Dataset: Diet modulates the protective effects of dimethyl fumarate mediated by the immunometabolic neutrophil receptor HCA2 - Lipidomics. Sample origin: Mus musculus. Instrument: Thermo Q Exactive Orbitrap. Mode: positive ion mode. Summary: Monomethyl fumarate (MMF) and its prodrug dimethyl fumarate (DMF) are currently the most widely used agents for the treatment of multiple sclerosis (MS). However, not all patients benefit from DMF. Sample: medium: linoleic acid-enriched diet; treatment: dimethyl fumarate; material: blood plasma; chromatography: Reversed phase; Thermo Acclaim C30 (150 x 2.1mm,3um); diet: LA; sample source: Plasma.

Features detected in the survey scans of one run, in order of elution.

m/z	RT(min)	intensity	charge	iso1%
796.586	13.71	4.3e5	1	37
916.603	13.71	3.1e5	1	53
826.631	13.76	6.0e6	1	51
831.695	13.76	5.0e6	1	53
846.637	13.76	3.8e6	1	58
853.679	13.76	1.6e6	1	53
848.613	13.76	1.1e6	1	60
868.620	13.76	9.2e5	1	44
718.575	13.76	6.9e5	1	44
639.572	13.76	5.6e5	1	40
1025.616	13.76	3.6e5	1	52
1635.274	13.76	3.4e5	1	118
921.663	13.76	2.9e5	1	58
667.585	13.76	2.2e5	-	-
889.640	13.80	2.1e6	1	56
957.627	13.80	6.1e5	1	49
764.641	13.80	4.8e5	1	51
756.589	13.80	4.1e5	1	62
1176.244	13.80	3.7e5	2	81
855.623	13.80	3.5e5	-	-
782.655	13.80	3.3e5	-	-
860.577	13.80	3.3e5	-	-
1157.773	13.80	2.3e5	-	-
1492.888	13.87	1.2e7	1	80
1487.933	13.87	1.0e7	1	86
682.635	13.87	3.4e6	1	45
844.687	13.87	3.1e6	1	51
1514.868	13.87	1.9e6	1	93
768.930	13.87	1.3e6	2	84
964.730	13.87	8.6e5	1	57
664.624	13.87	8.1e5	1	41
1582.858	13.87	7.7e5	1	78
1452.895	13.87	7.6e5	1	68
1504.381	13.87	6.8e5	2	107
1515.371	13.87	6.7e5	2	256
986.715	13.87	5.5e5	1	58
1168.262	13.87	3.7e5	2	192
1681.300	13.87	3.2e5	-	-
636.557	13.87	2.9e5	-	-
1517.878	13.87	2.8e5	-	-
1654.278	13.87	2.6e5	-	-
1202.758	13.87	2.3e5	-	-
640.624	13.87	2.3e5	-	-
1599.845	13.87	2.3e5	1	76
641.512	13.92	1.4e6	1	49
1197.798	13.92	4.2e5	1	72
634.575	13.92	3.7e5	1	45
934.658	13.92	2.8e5	-	-
612.593	13.92	2.5e5	-	-
798.601	13.97	6.0e5	-	-
1010.723	13.97	5.3e5	1	79
1455.138	13.97	3.7e5	1	95
662.573	14.01	3.3e6	1	44
776.618	14.01	2.8e6	1	51
780.592	14.01	2.6e6	1	45
874.669	14.01	2.1e6	1	63
829.681	14.01	2.1e6	1	55
627.536	14.01	1.4e6	1	42
805.681	14.01	1.4e6	1	51
683.502	14.01	1.0e6	1	41
830.607	14.01	9.4e5	1	55
693.544	14.01	7.7e5	1	42
645.546	14.01	7.4e5	1	41
1312.068	14.01	6.6e5	1	75
591.572	14.01	5.2e5	1	46
896.651	14.01	5.0e5	1	56
802.573	14.01	4.9e5	1	49
824.557	14.01	3.8e5	1	57
339.289	14.01	3.3e5	-	-
1502.937	14.01	3.2e5	1	72
1519.964	14.01	3.0e5	1	103
1524.914	14.01	2.9e5	-	-
1481.153	14.01	2.7e5	1	94
852.669	14.01	2.4e5	-	-
533.457	14.01	2.2e5	-	-
824.654	14.05	7.9e6	1	49
768.590	14.05	3.4e5	-	-
798.542	14.05	3.3e5	1	45
1267.826	14.05	2.9e5	1	78
754.576	14.10	1.9e6	1	54
656.620	14.10	1.5e6	1	45
818.673	14.10	1.0e6	1	53
638.609	14.10	4.4e5	1	44
776.562	14.10	4.1e5	1	56
1469.154	14.10	2.2e5	1	98
809.680	14.10	2.2e5	1	63
773.655	14.14	9.3e6	1	48
798.639	14.14	5.0e6	1	36
795.637	14.14	2.5e6	1	48
820.620	14.14	1.1e6	-	-
506.530	14.14	7.2e5	1	36
836.669	14.14	6.9e5	-	-
886.631	14.14	4.6e5	1	54
794.606	14.14	4.0e5	-	-
840.584	14.14	3.2e5	-	-
999.606	14.14	2.9e5	1	33
824.615	14.18	9.5e6	1	49
862.630	14.18	5.2e6	1	56
864.648	14.18	2.9e6	1	51
892.602	14.18	2.8e6	1	51
772.622	14.18	1.7e6	1	37
930.618	14.18	1.3e6	1	68
825.686	14.18	1.0e6	1	58
826.572	14.18	9.5e5	1	50
848.557	14.18	7.2e5	1	48
960.590	14.18	6.0e5	1	51
909.592	14.18	4.0e5	1	48
1028.578	14.18	3.7e5	1	51
916.542	14.18	3.3e5	1	49
890.659	14.18	2.8e5	-	-
847.668	14.18	2.8e5	-	-
998.606	14.18	2.7e5	-	-
882.573	14.18	2.6e5	1	51
848.653	14.23	8.9e6	1	57
866.663	14.23	4.9e6	1	56
804.592	14.23	4.0e6	1	51
870.635	14.23	1.7e6	1	59
888.646	14.23	8.4e5	-	-
878.661	14.23	3.5e5	1	65
862.594	14.23	3.3e5	-	-
1171.781	14.23	2.9e5	1	70
956.634	14.23	2.1e5	-	-
857.638	14.27	3.4e5	1	51
884.574	14.27	3.4e5	1	47
968.711	14.27	3.0e5	1	63
705.564	14.27	2.7e5	-	-
938.623	14.27	2.5e5	1	52
1096.564	14.27	2.5e5	1	57
818.646	14.30	3.5e6	1	50
778.656	14.30	1.0e6	1	52
616.602	14.30	4.6e5	1	53
768.627	14.30	2.1e5	1	60
822.637	14.35	5.0e6	1	54
828.693	14.35	4.2e6	1	50
666.640	14.35	3.6e6	1	45
641.587	14.35	1.1e6	1	52
796.668	14.35	8.8e5	1	52
1181.825	14.35	8.7e5	1	59
648.628	14.35	8.2e5	1	37
1203.806	14.35	7.5e5	1	56
844.619	14.35	5.6e5	1	56
874.266	14.35	4.0e5	-	-
1198.852	14.35	3.0e5	-	-
1178.788	14.35	2.7e5	-	-
918.661	14.35	2.6e5	-	-
900.684	14.35	2.6e5	1	50
576.535	14.39	1.4e6	1	40
663.453	14.39	9.0e5	1	43
832.621	14.39	5.6e5	-	-
936.704	14.39	5.3e5	1	68
685.551	14.39	4.7e5	1	40
569.432	14.45	8.7e6	1	39
531.477	14.45	7.8e6	1	34
1078.974	14.45	7.6e6	1	81
1083.929	14.45	4.1e6	1	77
782.606	14.45	3.3e6	1	51
535.472	14.45	8.3e5	1	38
492.441	14.45	8.1e5	-	-
852.643	14.45	7.9e5	-	-
479.409	14.45	5.2e5	-	-
1099.902	14.45	3.9e5	1	88
894.558	14.45	2.2e5	-	-
748.621	14.49	8.1e6	1	48
591.495	14.49	3.4e6	1	43
756.590	14.49	2.7e6	1	53
792.631	14.49	1.8e6	1	52
770.603	14.49	8.7e5	-	-
770.647	14.49	8.2e5	1	49
615.570	14.49	7.2e5	1	42
890.639	14.49	5.4e5	-	-
778.573	14.49	4.9e5	-	-
800.552	14.49	3.7e5	-	-
590.587	14.49	3.2e5	-	-
1025.615	14.49	3.0e5	-	-
612.556	14.56	8.9e6	1	39
730.574	14.56	7.4e6	1	46
986.720	14.56	6.8e6	1	63
821.650	14.56	4.4e6	-	-
1212.033	14.56	3.4e6	-	-
1147.981	14.56	2.8e6	1	75
640.623	14.56	2.3e6	1	47
752.556	14.56	1.6e6	1	40
662.571	14.56	1.2e6	1	49
313.273	14.56	1.1e6	-	-
752.639	14.56	1.0e6	1	46
774.540	14.56	8.9e5	1	40
685.498	14.56	7.4e5	-	-
1008.702	14.56	6.5e5	1	80
622.612	14.56	6.0e5	1	48
589.555	14.56	5.7e5	1	52
627.533	14.56	5.5e5	-	-
957.626	14.56	4.1e5	-	-
575.501	14.56	3.3e5	-	-
1030.683	14.56	3.2e5	1	67
1510.930	14.56	3.0e5	-	-
1187.019	14.56	2.9e5	-	-
910.512	14.56	2.2e5	-	-
806.604	14.61	8.9e6	1	56
1239.055	14.61	5.2e6	-	-
339.288	14.61	4.0e6	-	-
